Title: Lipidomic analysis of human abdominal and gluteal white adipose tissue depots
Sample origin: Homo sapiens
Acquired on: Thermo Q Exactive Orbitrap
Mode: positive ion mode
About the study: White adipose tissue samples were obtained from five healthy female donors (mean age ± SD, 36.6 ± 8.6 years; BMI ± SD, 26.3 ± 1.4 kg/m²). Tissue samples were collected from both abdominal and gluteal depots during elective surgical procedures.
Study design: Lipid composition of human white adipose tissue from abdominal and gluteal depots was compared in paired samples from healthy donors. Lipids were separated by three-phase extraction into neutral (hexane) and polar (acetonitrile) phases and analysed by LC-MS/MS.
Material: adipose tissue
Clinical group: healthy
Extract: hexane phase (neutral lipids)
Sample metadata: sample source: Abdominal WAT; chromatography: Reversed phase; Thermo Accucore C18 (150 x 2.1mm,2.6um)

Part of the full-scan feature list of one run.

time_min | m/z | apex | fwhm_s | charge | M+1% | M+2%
7.45 | 689.495 | 6.0e4 | 32 | - | - | -
7.45 | 268.199 | 5.1e4 | 24 | - | - | -
7.45 | 341.269 | 4.3e4 | 21 | - | - | -
7.49 | 469.365 | 1.5e6 | 13 | 1 | 35 | -
7.49 | 429.373 | 1.2e6 | 13 | 1 | 39 | -
7.49 | 448.391 | 4.7e5 | 13 | - | - | -
7.49 | 509.876 | 5.4e4 | 40 | - | - | -
7.53 | 427.379 | 3.2e5 | 16 | 1 | 30 | -
7.53 | 431.352 | 2.6e5 | 11 | - | - | -
7.53 | 444.406 | 2.2e5 | 16 | - | - | -
7.53 | 472.437 | 2.0e5 | 13 | - | - | -
7.53 | 277.129 | 1.1e5 | 395 | - | - | -
7.53 | 558.402 | 8.1e4 | 195 | - | - | -
7.53 | 587.335 | 7.2e4 | 16 | - | - | -
7.53 | 401.218 | 7.1e4 | 69 | - | - | -
7.53 | 561.319 | 7.0e4 | 19 | - | - | -
7.53 | 682.499 | 6.4e4 | 139 | - | - | -
7.58 | 425.363 | 3.9e5 | 34 | 1 | 28 | -
7.58 | 556.365 | 1.7e5 | 21 | 1 | 38 | -
7.58 | 696.476 | 1.3e5 | 11 | - | - | -
7.58 | 582.380 | 1.1e5 | 13 | - | - | -
7.58 | 251.000 | 7.5e4 | 293 | - | - | -
7.58 | 311.222 | 6.9e4 | 256 | - | - | -
7.58 | 313.237 | 6.2e4 | 114 | - | - | -
7.58 | 548.347 | 6.1e4 | 56 | - | - | -
7.58 | 316.155 | 5.2e4 | 80 | - | - | -
7.58 | 552.394 | 4.5e4 | 24 | - | - | -
7.62 | 915.669 | 7.4e5 | 11 | 1 | 59 | -
7.62 | 307.191 | 5.1e5 | 11 | - | - | -
7.62 | 649.402 | 4.3e5 | 11 | - | - | -
7.62 | 376.306 | 1.8e5 | 701 | 1 | 25 | -
7.62 | 520.437 | 1.6e5 | 42 | - | - | -
7.62 | 470.421 | 1.5e5 | 37 | - | - | -
7.62 | 910.714 | 1.4e5 | 32 | - | - | -
7.62 | 372.136 | 1.0e5 | 472 | - | - | -
7.62 | 492.443 | 1.0e5 | 34 | - | - | -
7.62 | 453.862 | 8.1e4 | 296 | - | - | -
7.62 | 482.856 | 6.1e4 | 72 | - | - | -
7.62 | 404.301 | 5.6e4 | 77 | - | - | -
7.62 | 517.903 | 5.5e4 | 16 | - | - | -
7.62 | 453.398 | 5.4e4 | 32 | - | - | -
7.62 | 392.835 | 5.0e4 | 184 | - | - | -
7.67 | 506.421 | 1.4e6 | 32 | 1 | 32 | 6
7.67 | 929.685 | 1.6e5 | 11 | - | - | -
7.67 | 505.352 | 8.6e4 | 197 | - | - | -
7.67 | 966.798 | 7.1e4 | 16 | - | - | -
7.67 | 304.896 | 5.8e4 | 64 | - | - | -
7.67 | 463.320 | 5.7e4 | 32 | - | - | -
7.67 | 748.036 | 5.4e4 | 42 | - | - | -
7.67 | 483.880 | 5.3e4 | 74 | - | - | -
7.67 | 300.217 | 5.1e4 | 27 | - | - | -
7.67 | 564.359 | 4.8e4 | 94 | - | - | -
7.67 | 255.196 | 4.6e4 | 149 | - | - | -
7.71 | 679.449 | 7.9e4 | 13 | - | - | -
7.75 | 499.319 | 6.7e5 | 29 | 1 | 31 | -
7.75 | 463.369 | 1.4e5 | 29 | - | - | -
7.75 | 453.344 | 5.1e4 | 69 | - | - | -
7.80 | 656.417 | 5.2e4 | 16 | - | - | -
7.80 | 475.310 | 4.9e4 | 37 | - | - | -
7.80 | 359.372 | 4.9e4 | 40 | - | - | -
7.84 | 527.370 | 5.3e4 | 61 | - | - | -
7.84 | 661.372 | 5.2e4 | 11 | - | - | -
7.84 | 687.386 | 5.0e4 | 13 | - | - | -
7.89 | 540.427 | 4.2e5 | 27 | 1 | 37 | -
7.89 | 433.366 | 2.7e5 | 11 | - | - | -
7.89 | 411.384 | 1.8e5 | 11 | - | - | -
7.89 | 456.442 | 1.8e5 | 11 | - | - | -
7.89 | 428.410 | 1.3e5 | 11 | - | - | -
7.89 | 352.358 | 1.2e5 | 29 | - | - | -
7.89 | 496.510 | 7.3e4 | 61 | - | - | -
7.89 | 545.382 | 7.1e4 | 21 | - | - | -
7.89 | 666.452 | 5.8e4 | 19 | - | - | -
7.89 | 659.515 | 5.5e4 | 91 | - | - | -
7.89 | 402.358 | 5.3e4 | 181 | - | - | -
7.89 | 395.790 | 4.8e4 | 51 | - | - | -
7.89 | 684.562 | 4.6e4 | 21 | - | - | -
7.89 | 328.920 | 4.2e4 | 21 | - | - | -
7.89 | 860.668 | 4.1e4 | 29 | - | - | -
7.93 | 452.411 | 3.3e5 | 11 | - | - | -
7.93 | 572.847 | 3.7e4 | 21 | - | - | -
7.98 | 558.474 | 8.5e4 | 24 | - | - | -
7.98 | 557.916 | 5.8e4 | 152 | - | - | -
7.98 | 494.354 | 5.1e4 | 123 | - | - | -
7.98 | 256.962 | 4.5e4 | 45 | - | - | -
8.02 | 850.252 | 1.1e6 | 11 | 1 | 81 | 67
8.02 | 355.285 | 6.4e5 | 24 | 1 | 20 | -
8.02 | 694.460 | 5.2e5 | 13 | 1 | 45 | -
8.02 | 327.253 | 3.9e5 | 27 | 1 | 23 | -
8.02 | 530.442 | 3.3e5 | 24 | 1 | 30 | -
8.02 | 572.489 | 6.5e4 | 21 | - | - | -
8.02 | 521.851 | 5.1e4 | 58 | - | - | -
8.02 | 624.442 | 4.6e4 | 24 | - | - | -
8.02 | 405.334 | 4.4e4 | 19 | - | - | -
8.02 | 774.550 | 4.4e4 | 37 | - | - | -
8.06 | 536.468 | 5.0e5 | 13 | 1 | 39 | -
8.06 | 546.489 | 1.5e5 | 37 | 1 | 45 | -
8.06 | 686.182 | 1.0e5 | 16 | 1 | 60 | 50
8.06 | 911.660 | 7.1e4 | 16 | - | - | -
8.06 | 516.467 | 5.7e4 | 13 | - | - | -
8.06 | 355.070 | 5.5e4 | 16 | - | - | -
8.06 | 508.368 | 4.7e4 | 112 | - | - | -
8.11 | 419.351 | 5.4e4 | 13 | - | - | -
8.11 | 274.274 | 5.4e4 | 107 | - | - | -
8.11 | 431.238 | 4.6e4 | 27 | - | - | -
8.11 | 517.903 | 4.2e4 | 27 | - | - | -
8.15 | 626.216 | 1.3e6 | 19 | 1 | 55 | 42
8.15 | 467.317 | 3.0e5 | 16 | - | - | -
8.15 | 490.393 | 9.6e4 | 11 | - | - | -
8.15 | 445.336 | 9.0e4 | 11 | - | - | -
8.15 | 295.212 | 5.7e4 | 245 | - | - | -
8.15 | 306.243 | 4.5e4 | 35 | - | - | -
8.20 | 475.379 | 2.0e5 | 37 | 1 | 33 | -
8.20 | 513.337 | 6.5e4 | 35 | - | - | -
8.20 | 363.311 | 5.8e4 | 155 | - | - | -
8.20 | 460.293 | 4.5e4 | 35 | - | - | -
8.24 | 497.361 | 2.6e5 | 35 | 1 | 34 | -
8.29 | 582.474 | 3.9e5 | 11 | - | - | -
8.29 | 293.211 | 4.7e4 | 99 | - | - | -
8.29 | 513.096 | 4.4e4 | 67 | - | - | -
8.29 | 528.409 | 4.0e4 | 62 | - | - | -
8.33 | 576.467 | 3.7e5 | 21 | 1 | 38 | -
8.33 | 569.365 | 2.4e5 | 21 | 1 | 29 | -
8.33 | 265.180 | 5.4e4 | 107 | - | - | -
8.33 | 285.206 | 4.7e4 | 155 | - | - | -
8.37 | 428.365 | 1.1e5 | 11 | - | - | -
8.37 | 261.093 | 6.2e4 | 168 | - | - | -
8.37 | 339.289 | 4.5e4 | 16 | - | - | -
8.37 | 271.190 | 3.7e4 | 16 | - | - | -
8.42 | 955.759 | 1.6e6 | 13 | 1 | 64 | 20
8.42 | 933.777 | 8.4e5 | 13 | 1 | 72 | 21
8.42 | 569.386 | 3.2e5 | 19 | 1 | 32 | -
8.42 | 564.430 | 2.7e5 | 19 | 1 | 40 | -
8.42 | 978.835 | 2.2e5 | 11 | 1 | 66 | -
8.42 | 450.347 | 1.7e5 | 11 | - | - | -
8.42 | 971.732 | 1.6e5 | 11 | - | - | -
8.42 | 368.353 | 8.4e4 | 11 | - | - | -
8.42 | 585.359 | 8.3e4 | 19 | - | - | -
8.42 | 592.461 | 7.1e4 | 13 | - | - | -
8.42 | 337.235 | 6.4e4 | 226 | - | - | -
8.42 | 440.410 | 6.4e4 | 21 | - | - | -
8.42 | 374.064 | 6.2e4 | 197 | - | - | -
8.46 | 596.489 | 1.4e5 | 11 | - | - | -
8.46 | 1193.809 | 1.3e5 | 13 | - | - | -
8.46 | 290.867 | 1.2e5 | 730 | - | - | -
8.46 | 485.362 | 5.2e4 | 24 | - | - | -
8.46 | 385.235 | 5.0e4 | 48 | - | - | -
8.46 | 356.389 | 4.6e4 | 104 | - | - | -
8.46 | 557.446 | 4.5e4 | 65 | - | - | -
8.46 | 602.428 | 4.0e4 | 35 | - | - | -
8.51 | 479.262 | 6.3e4 | 168 | - | - | -
8.51 | 536.390 | 5.3e4 | 72 | - | - | -
8.51 | 860.668 | 4.5e4 | 51 | - | - | -
8.51 | 363.253 | 4.5e4 | 67 | - | - | -
8.51 | 483.094 | 3.7e4 | 35 | - | - | -
8.55 | 395.332 | 3.7e5 | 11 | 1 | 33 | -
8.55 | 948.788 | 1.1e5 | 11 | - | - | -
8.55 | 547.492 | 4.9e4 | 13 | - | - | -
8.60 | 494.567 | 1.9e5 | 29 | 1 | 36 | -
8.60 | 368.389 | 1.0e5 | 11 | - | - | -
8.60 | 280.838 | 4.7e4 | 96 | - | - | -
8.60 | 341.269 | 4.2e4 | 35 | - | - | -
8.64 | 1199.776 | 3.4e5 | 11 | - | - | -
8.64 | 470.352 | 5.7e4 | 49 | - | - | -
8.64 | 398.174 | 4.6e4 | 59 | - | - | -
8.64 | 306.243 | 4.5e4 | 35 | - | - | -
8.64 | 704.513 | 4.3e4 | 19 | - | - | -
8.64 | 500.084 | 4.2e4 | 70 | - | - | -
8.68 | 698.500 | 1.0e5 | 16 | - | - | -
8.68 | 393.316 | 8.1e4 | 11 | - | - | -
8.68 | 483.880 | 4.8e4 | 27 | - | - | -
8.68 | 772.616 | 4.5e4 | 33 | - | - | -
8.68 | 541.451 | 4.5e4 | 56 | - | - | -
8.68 | 552.394 | 4.4e4 | 33 | - | - | -
8.73 | 409.311 | 2.8e5 | 13 | - | - | -
8.73 | 538.557 | 5.6e4 | 13 | - | - | -
8.73 | 492.365 | 5.2e4 | 94 | - | - | -
8.73 | 548.347 | 4.6e4 | 49 | - | - | -
8.73 | 271.189 | 3.8e4 | 22 | - | - | -
8.77 | 511.378 | 1.0e5 | 27 | - | - | -
8.77 | 479.107 | 4.0e4 | 16 | - | - | -
8.77 | 592.542 | 3.7e4 | 33 | - | - | -
8.82 | 422.343 | 2.6e5 | 11 | - | - | -
8.82 | 317.115 | 7.3e4 | 195 | - | - | -
8.82 | 417.346 | 6.6e4 | 195 | - | - | -
8.82 | 431.239 | 4.4e4 | 24 | - | - | -
8.82 | 904.623 | 3.6e4 | 33 | - | - | -
8.86 | 609.326 | 1.4e5 | 14 | 1 | 42 | -
8.91 | 438.348 | 4.1e5 | 14 | 1 | 29 | -
8.91 | 433.367 | 5.1e4 | 22 | - | - | -
8.91 | 447.384 | 4.4e4 | 19 | - | - | -
8.91 | 300.217 | 3.5e4 | 16 | - | - | -
8.96 | 469.366 | 1.5e5 | 14 | - | - | -
8.96 | 452.234 | 5.8e4 | 165 | - | - | -
8.96 | 584.397 | 5.7e4 | 11 | - | - | -
8.96 | 365.816 | 4.2e4 | 41 | - | - | -
9.00 | 383.332 | 1.1e5 | 33 | - | - | -
9.00 | 509.876 | 5.0e4 | 73 | - | - | -
9.00 | 311.295 | 3.8e4 | 33 | - | - | -
9.00 | 400.255 | 3.5e4 | 16 | - | - | -
9.05 | 924.272 | 7.9e5 | 11 | 1 | 91 | 78
